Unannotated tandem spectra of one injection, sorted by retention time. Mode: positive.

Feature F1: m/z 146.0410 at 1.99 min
mz,intensity
146.043,100
126.043,37
135.050,27
142.040,17
127.077,16
113.034,15
133.032,14
128.073,13
122.018,9
117.037,7

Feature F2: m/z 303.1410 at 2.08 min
mz,intensity
303.143,100
301.214,10
158.118,10
283.075,9
257.093,8
189.136,8
197.122,8
283.134,8
161.061,7
279.133,7
199.087,7
254.846,7
274.045,7
182.114,7

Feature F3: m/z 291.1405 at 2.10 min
mz,intensity
291.143,100
259.114,35
289.101,10
174.100,9
195.015,8
200.070,7
263.218,7
272.097,7
273.095,6
228.956,6
241.007,6
145.044,5
248.131,5
185.060,5

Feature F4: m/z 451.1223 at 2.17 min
mz,intensity
451.123,100
449.169,17
248.099,12
331.176,11
209.010,10
355.980,9
361.155,9
317.160,9
277.970,9
303.875,9
113.061,9
165.066,9
248.168,9
250.046,8

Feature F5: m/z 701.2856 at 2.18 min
mz,intensity
701.287,100
359.129,9
461.187,8
683.272,8
159.113,7
514.548,7
257.079,7
630.944,7
529.211,6
644.015,6
641.268,6
119.073,5
270.134,5
582.246,5

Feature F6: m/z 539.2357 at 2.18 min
mz,intensity
539.230,100
250.094,9
528.531,9
186.967,8
219.031,8
419.025,8
177.055,8
463.992,8
522.217,8
335.935,8
459.236,8
422.346,7
233.057,7
278.098,7

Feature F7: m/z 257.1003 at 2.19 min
mz,intensity
257.100,100
239.149,7
240.170,5
140.065,5
133.085,4
167.073,4
238.015,4
83.087,4
198.090,4
181.155,4
187.053,3
228.125,3
167.026,3
182.089,3

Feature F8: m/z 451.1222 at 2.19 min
mz,intensity
451.121,100
331.174,15
449.214,9
163.055,7
309.219,7
145.017,7
113.079,7
288.987,7
193.052,7
175.026,6
163.090,6
240.990,6
167.091,6
190.933,6

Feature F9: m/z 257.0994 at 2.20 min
mz,intensity
257.100,100
239.148,19
138.951,6
198.081,5
162.070,5
233.126,5
217.999,5
245.074,4
251.021,4
243.134,4
133.083,4
233.018,4
223.027,4
122.059,3

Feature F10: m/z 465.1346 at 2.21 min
mz,intensity
465.138,100
370.393,16
463.253,15
272.094,11
276.950,11
280.153,11
356.198,11
375.113,11
192.137,11
246.036,11
265.102,11
328.103,11
275.067,10
206.054,10

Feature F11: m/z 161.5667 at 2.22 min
mz,intensity
139.052,100
148.056,72
126.046,59
145.016,32
122.040,22
117.039,21
113.034,12
97.965,12
100.030,11
127.010,11
135.045,11
91.024,10
118.983,8
155.021,7

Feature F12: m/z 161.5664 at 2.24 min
mz,intensity
126.043,100
139.050,57
148.055,31
119.001,30
145.017,21
100.990,12
149.059,10
113.037,9
153.965,9
114.043,8
84.962,7
117.037,7
102.993,6
126.974,6

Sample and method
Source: Homo sapiens
Acquired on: maXis
Study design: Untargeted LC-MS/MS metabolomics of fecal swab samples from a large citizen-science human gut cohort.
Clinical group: unhealthy (not otherwise specified)
Material: feces
Extract: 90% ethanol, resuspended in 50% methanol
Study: AmericanGut3K dataset
